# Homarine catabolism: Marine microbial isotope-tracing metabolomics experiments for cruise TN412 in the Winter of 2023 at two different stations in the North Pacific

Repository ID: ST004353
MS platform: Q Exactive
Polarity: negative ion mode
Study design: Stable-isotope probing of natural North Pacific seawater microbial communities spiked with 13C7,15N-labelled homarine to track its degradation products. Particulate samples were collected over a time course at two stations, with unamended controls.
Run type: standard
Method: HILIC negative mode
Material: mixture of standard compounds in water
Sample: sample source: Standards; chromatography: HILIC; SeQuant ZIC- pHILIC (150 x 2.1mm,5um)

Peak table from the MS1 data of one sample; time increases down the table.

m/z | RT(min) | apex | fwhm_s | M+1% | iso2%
241.923 | 18.24 | 4.3e4 | 8 | - | -
122.024 | 18.24 | 3.7e4 | 10 | - | -
211.911 | 18.26 | 5.4e4 | 17 | - | -
117.020 | 18.27 | 1.0e5 | 11 | - | -
212.236 | 18.27 | 5.2e4 | 7 | - | -
153.030 | 18.27 | 5.0e4 | 29 | - | -
119.035 | 18.27 | 4.8e4 | 36 | - | -
180.041 | 18.27 | 4.6e4 | 6 | - | -
240.089 | 18.27 | 3.9e4 | 7 | - | -
194.057 | 18.27 | 3.7e4 | 6 | - | -
192.972 | 18.29 | 1.2e5 | 76 | - | -
88.003 | 18.29 | 4.8e4 | 40 | - | -
214.080 | 18.30 | 1.2e5 | 36 | - | -
203.057 | 18.30 | 5.7e4 | 9 | - | -
199.073 | 18.30 | 4.3e4 | 28 | - | -
237.089 | 18.30 | 4.2e4 | 7 | - | -
239.105 | 18.30 | 3.9e4 | 27 | - | -
98.035 | 18.32 | 1.4e5 | 14 | - | -
79.029 | 18.32 | 1.2e5 | 14 | - | -
94.003 | 18.32 | 9.9e4 | 15 | - | -
160.062 | 18.32 | 9.7e4 | 18 | - | -
188.057 | 18.32 | 9.6e4 | 20 | - | -
135.067 | 18.32 | 9.6e4 | 16 | - | -
112.039 | 18.32 | 9.5e4 | 8 | - | -
147.030 | 18.32 | 9.3e4 | 12 | - | -
93.028 | 18.32 | 7.7e4 | 14 | - | -
93.045 | 18.32 | 6.7e4 | 30 | - | -
137.054 | 18.32 | 6.7e4 | 6 | - | -
128.034 | 18.32 | 6.1e4 | 24 | - | -
118.004 | 18.32 | 6.0e4 | 11 | - | -
112.050 | 18.32 | 5.8e4 | 13 | - | -
123.030 | 18.32 | 5.6e4 | 12 | - | -
141.029 | 18.32 | 5.0e4 | 8 | - | -
243.100 | 18.32 | 5.0e4 | 14 | - | -
207.088 | 18.32 | 5.0e4 | 9 | - | -
148.062 | 18.32 | 4.9e4 | 48 | - | -
155.045 | 18.32 | 4.5e4 | 36 | - | -
135.038 | 18.32 | 4.4e4 | 21 | - | -
69.016 | 18.32 | 4.3e4 | 8 | - | -
109.003 | 18.32 | 4.3e4 | 8 | - | -
99.055 | 18.32 | 4.2e4 | 11 | - | -
186.066 | 18.32 | 4.1e4 | 19 | - | -
119.048 | 18.32 | 4.0e4 | 33 | - | -
146.046 | 18.32 | 4.0e4 | 7 | - | -
152.082 | 18.32 | 3.9e4 | 12 | - | -
123.067 | 18.32 | 3.9e4 | 18 | - | -
261.913 | 18.32 | 3.7e4 | 21 | - | -
168.077 | 18.32 | 3.7e4 | 6 | - | -
94.029 | 18.33 | 1.5e5 | 32 | - | -
166.061 | 18.33 | 1.2e5 | 26 | - | -
179.057 | 18.33 | 9.2e4 | 16 | - | -
80.916 | 18.33 | 5.4e4 | 40 | - | -
132.039 | 18.33 | 5.0e4 | 14 | - | -
76.987 | 18.35 | 2.6e5 | 10 | - | -
215.009 | 18.35 | 6.5e4 | 49 | - | -
172.051 | 18.35 | 6.1e4 | 21 | - | -
162.030 | 18.35 | 5.7e4 | 31 | - | -
108.044 | 18.36 | 4.1e4 | 37 | - | -
94.040 | 18.38 | 6.3e4 | 46 | - | -
135.982 | 18.38 | 3.9e4 | 33 | - | -
244.084 | 18.38 | 3.8e4 | 6 | - | -
84.044 | 18.43 | 5.0e4 | 29 | - | -
217.072 | 18.43 | 4.1e4 | 34 | - | -
85.003 | 18.43 | 4.0e4 | 49 | - | -
214.081 | 18.46 | 1.0e5 | 12 | - | -
96.044 | 18.46 | 4.3e4 | 28 | - | -
133.040 | 18.47 | 2.0e5 | 29 | - | -
141.066 | 18.47 | 4.8e4 | 40 | - | -
164.065 | 18.47 | 4.0e4 | 21 | - | -
108.032 | 18.47 | 3.9e4 | 7 | - | -
230.104 | 18.49 | 5.6e4 | 22 | - | -
172.070 | 18.49 | 5.1e4 | 10 | - | -
241.084 | 18.49 | 4.7e4 | 7 | - | -
165.041 | 18.49 | 4.7e4 | 36 | - | -
219.088 | 18.49 | 4.6e4 | 25 | - | -
78.918 | 18.49 | 3.6e4 | 37 | - | -
139.062 | 18.50 | 4.3e4 | 19 | - | -
123.019 | 18.52 | 1.1e5 | 22 | - | -
129.029 | 18.52 | 5.1e4 | 5 | - | -
255.100 | 18.52 | 4.4e4 | 15 | - | -
124.014 | 18.52 | 3.7e4 | 6 | - | -
160.070 | 18.52 | 3.7e4 | 6 | - | -
109.003 | 18.52 | 3.6e4 | 10 | - | -
107.037 | 18.54 | 6.7e4 | 7 | - | -
203.057 | 18.54 | 5.2e4 | 14 | - | -
131.043 | 18.54 | 5.0e4 | 33 | - | -
243.100 | 18.54 | 4.6e4 | 15 | - | -
125.071 | 18.54 | 4.6e4 | 42 | - | -
207.088 | 18.54 | 3.6e4 | 14 | - | -
80.964 | 18.55 | 4.2e5 | 50 | - | -
61.036 | 18.55 | 8.7e4 | 29 | - | -
61.027 | 18.57 | 6.5e4 | 41 | - | -
116.034 | 18.57 | 4.0e4 | 13 | - | -
118.003 | 18.57 | 3.9e4 | 13 | - | -
103.029 | 18.58 | 3.6e4 | 9 | - | -
141.030 | 18.60 | 4.2e4 | 29 | - | -
214.933 | 18.61 | 4.2e4 | 23 | - | -
61.017 | 18.63 | 3.2e5 | 9 | - | -
218.068 | 18.63 | 3.8e4 | 12 | - | -
159.030 | 18.64 | 7.0e4 | 10 | - | -
